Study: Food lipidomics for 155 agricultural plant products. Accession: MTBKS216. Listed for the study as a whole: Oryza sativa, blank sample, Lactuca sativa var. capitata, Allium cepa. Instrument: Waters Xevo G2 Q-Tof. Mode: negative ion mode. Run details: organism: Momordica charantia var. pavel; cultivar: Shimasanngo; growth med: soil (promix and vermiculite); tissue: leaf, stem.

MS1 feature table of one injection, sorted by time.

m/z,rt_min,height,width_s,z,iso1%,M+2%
189.854,0.04,3.0e2,1,-,-,-
134.867,0.04,3.9e2,3,-,-,-
125.040,0.05,2.6e2,2,-,-,-
263.894,0.05,2.8e2,2,-,-,-
137.010,0.05,2.4e2,8,-,-,-
206.978,0.06,2.6e2,2,-,-,-
223.841,0.06,2.1e2,3,-,-,-
162.838,0.06,4.1e2,4,-,-,-
303.939,0.06,2.8e2,3,-,-,-
189.856,0.07,3.2e2,3,-,-,-
207.836,0.07,2.3e2,1,-,-,-
160.845,0.07,5.1e2,3,-,-,-
295.046,0.08,2.0e2,2,-,-,-
216.882,0.09,2.4e2,2,-,-,-
178.981,0.09,4.0e2,4,-,-,-
299.868,0.10,4.0e2,4,-,-,-
322.720,0.10,3.1e2,4,-,-,-
164.838,0.11,2.8e2,2,-,-,-
168.888,0.12,2.5e2,3,-,-,-
132.867,0.12,3.5e2,1,-,-,-
214.879,0.12,1.9e2,3,-,-,-
303.944,0.13,5.0e2,3,-,-,-
221.842,0.14,7.4e2,3,-,-,-
125.871,0.14,5.6e2,2,-,-,-
206.972,0.14,2.6e2,5,-,-,-
178.980,0.15,2.8e2,3,-,-,-
224.832,0.15,2.4e2,2,-,-,-
189.860,0.15,2.3e2,3,-,-,-
109.040,0.15,7.1e2,4,-,-,-
205.838,0.15,2.1e2,2,-,-,-
320.718,0.16,4.9e2,4,-,-,-
160.842,0.16,4.8e2,5,-,-,-
259.815,0.16,2.6e2,2,-,-,-
255.825,0.16,4.8e2,5,-,-,-
100.934,0.16,4.6e2,3,-,-,-
121.042,0.16,2.7e2,3,-,-,-
144.879,0.16,2.3e2,2,-,-,-
187.861,0.16,6.5e2,1,-,-,-
257.820,0.16,5.3e2,1,-,-,-
134.870,0.17,2.1e2,1,-,-,-
256.955,0.18,2.1e2,4,-,-,-
206.976,0.18,3.4e2,3,-,-,-
322.715,0.18,2.4e2,3,-,-,-
134.865,0.18,1.9e2,6,-,-,-
144.883,0.19,2.9e2,2,-,-,-
125.876,0.19,2.0e2,3,-,-,-
180.842,0.19,6.3e2,2,-,-,-
199.813,0.20,5.5e2,1,-,-,-
136.052,0.20,2.0e2,2,-,-,-
127.867,0.20,2.1e2,2,-,-,-
162.839,0.21,3.5e2,1,-,-,-
257.823,0.21,3.3e2,2,-,-,-
178.976,0.21,2.3e2,2,-,-,-
146.968,0.22,6.8e2,2,-,-,-
137.012,0.23,2.3e2,3,-,-,-
107.026,0.23,2.0e2,4,-,-,-
129.976,0.24,5.7e2,2,-,-,-
162.940,0.24,4.7e2,3,-,-,-
145.951,0.24,7.3e2,5,-,-,-
142.043,0.24,3.0e2,3,-,-,-
159.982,0.24,2.8e2,1,-,-,-
106.042,0.24,2.3e2,4,-,-,-
579.137,0.24,6.9e2,6,-,-,-
101.027,0.24,2.4e2,2,-,-,-
169.882,0.24,2.2e2,2,-,-,-
431.193,0.25,5.0e2,1,1,32,-
114.989,0.25,4.5e2,3,-,-,-
855.437,0.25,3.5e2,2,-,-,-
349.191,0.26,3.3e2,3,-,-,-
669.451,0.26,2.3e2,3,-,-,-
325.092,0.27,7.0e2,2,-,-,-
243.066,0.27,3.9e2,3,-,-,-
715.423,0.27,3.9e2,1,-,-,-
123.055,0.27,3.2e2,2,-,-,-
177.043,0.27,2.1e2,2,-,-,-
145.015,0.27,6.9e2,5,-,-,-
205.037,0.27,3.5e2,2,-,-,-
257.067,0.27,3.3e2,4,-,-,-
857.443,0.27,2.6e2,2,-,-,-
312.093,0.27,2.2e2,2,-,-,-
714.423,0.27,1.9e2,2,-,-,-
415.202,0.27,4.2e2,2,-,-,-
182.970,0.27,3.8e2,2,-,-,-
433.212,0.27,2.7e2,4,-,-,-
179.055,0.28,5.3e2,3,-,-,-
115.003,0.28,5.0e2,2,-,-,-
219.017,0.28,2.7e2,3,-,-,-
385.192,0.28,2.6e2,2,-,-,-
464.098,0.28,2.2e2,1,-,-,-
145.064,0.28,2.0e2,2,-,-,-
137.010,0.28,4.3e2,4,-,-,-
393.172,0.28,3.3e2,2,-,-,-
121.042,0.28,2.9e2,2,-,-,-
594.153,0.28,2.2e2,3,-,-,-
205.034,0.29,4.7e2,1,-,-,-
137.025,0.29,3.2e2,3,-,-,-
169.874,0.30,2.8e2,3,-,-,-
175.026,0.31,7.7e2,4,-,-,-
463.215,0.31,3.8e2,5,-,-,-
100.935,0.32,5.4e2,7,-,-,-
208.985,0.32,3.3e2,3,-,-,-
130.043,0.32,2.5e2,3,-,-,-
463.085,0.32,7.3e2,5,-,-,-
136.049,0.32,3.4e2,3,-,-,-
109.041,0.33,6.7e2,9,-,-,-
124.051,0.33,2.1e2,3,-,-,-
448.097,0.33,3.4e2,4,-,-,-
459.185,0.33,2.6e2,5,-,-,-
713.420,0.33,2.3e2,2,-,-,-
400.044,0.33,2.0e2,1,-,-,-
494.234,0.33,5.2e2,4,-,-,-
122.037,0.33,2.4e2,3,-,-,-
123.059,0.33,2.1e2,2,-,-,-
595.133,0.34,3.8e2,2,-,-,-
463.092,0.34,5.9e2,6,1,45,-
148.054,0.35,5.3e2,2,-,-,-
146.963,0.35,2.2e2,2,-,-,-
695.399,0.35,5.6e2,4,-,-,-
841.464,0.35,3.5e2,2,-,-,-
510.217,0.37,5.0e2,3,1,48,-
509.214,0.37,4.6e2,2,-,-,-
134.037,0.37,5.1e2,2,-,-,-
178.976,0.37,3.9e2,1,-,-,-
195.814,0.37,3.6e2,2,-,-,-
839.439,0.37,3.1e2,1,-,-,-
606.058,0.37,2.1e2,2,-,-,-
197.810,0.38,4.5e2,2,-,-,-
121.039,0.38,2.2e2,2,-,-,-
219.848,0.38,7.4e2,3,-,-,-
199.802,0.38,2.9e2,2,-,-,-
141.869,0.38,2.0e2,3,-,-,-
221.846,0.39,4.0e2,3,-,-,-
160.843,0.39,3.8e2,1,-,-,-
179.034,0.40,2.2e2,2,-,-,-
146.933,0.40,6.6e2,1,-,-,-
168.887,0.40,3.4e2,2,-,-,-
322.720,0.40,2.2e2,5,-,-,-
180.843,0.40,6.9e2,6,-,-,-
168.891,0.40,2.3e2,1,-,-,-
278.738,0.40,2.0e2,2,-,-,-
206.973,0.41,7.9e2,3,-,-,-
136.863,0.41,2.7e2,1,-,-,-
232.766,0.41,3.3e2,1,-,-,-
146.939,0.42,7.1e2,3,-,-,-
190.929,0.42,5.8e2,2,-,-,-
197.888,0.42,2.7e2,3,-,-,-
697.423,0.43,6.8e2,2,-,-,-
679.406,0.43,6.3e2,3,-,-,-
102.948,0.43,4.8e2,1,-,-,-
134.990,0.43,2.4e2,3,-,-,-
214.883,0.43,3.9e2,2,-,-,-
160.948,0.43,2.7e2,2,-,-,-
221.842,0.43,3.3e2,2,-,-,-
189.858,0.43,2.6e2,5,-,-,-
146.966,0.43,2.0e2,1,-,-,-
187.863,0.44,5.7e2,4,-,-,-
125.874,0.44,2.2e2,6,-,-,-
698.405,0.44,3.4e2,1,-,-,-
168.888,0.44,2.9e2,3,-,-,-
256.958,0.45,2.6e2,2,-,-,-
680.412,0.45,3.4e2,4,-,-,-
322.727,0.45,2.6e2,1,-,-,-
696.393,0.45,3.8e2,1,-,-,-
221.846,0.46,6.4e2,1,-,-,-
211.091,0.46,2.5e2,1,-,-,-
257.822,0.47,4.0e2,2,-,-,-
255.820,0.47,5.5e2,2,-,-,-
210.949,0.47,4.8e2,1,-,-,-
197.809,0.47,4.5e2,4,-,-,-
261.892,0.47,3.7e2,2,-,-,-
322.712,0.47,2.7e2,3,-,-,-
842.458,0.48,5.2e2,4,-,-,-
206.974,0.49,5.0e2,4,-,-,-
696.382,0.49,2.8e2,2,-,-,-
134.865,0.50,3.3e2,1,-,-,-
303.947,0.50,2.6e2,2,-,-,-
795.466,0.51,5.8e2,1,-,-,-
178.977,0.51,4.3e2,4,-,-,-
123.058,0.51,2.9e2,2,-,-,-
142.882,0.51,2.5e2,4,-,-,-
255.824,0.51,6.0e2,4,-,-,-
858.463,0.51,4.8e2,2,-,-,-
162.840,0.51,2.9e2,1,-,-,-
320.718,0.51,2.5e2,2,-,-,-
144.878,0.51,2.5e2,2,-,-,-
107.026,0.51,2.3e2,2,-,-,-
857.446,0.52,2.3e2,1,-,-,-
259.816,0.52,2.2e2,2,-,-,-
793.433,0.52,2.1e2,1,-,-,-
257.822,0.53,5.9e2,2,-,-,-
839.450,0.53,3.3e2,2,-,-,-
719.414,0.53,2.4e2,2,-,-,-
187.860,0.53,2.3e2,3,-,-,-
256.956,0.53,2.2e2,2,-,-,-
263.891,0.53,5.1e2,1,-,-,-
858.446,0.54,4.0e2,3,-,-,-
303.946,0.54,2.1e2,1,-,-,-
148.050,0.54,2.1e2,2,-,-,-
158.977,0.54,2.8e2,3,-,-,-
858.468,0.55,3.3e2,2,-,-,-
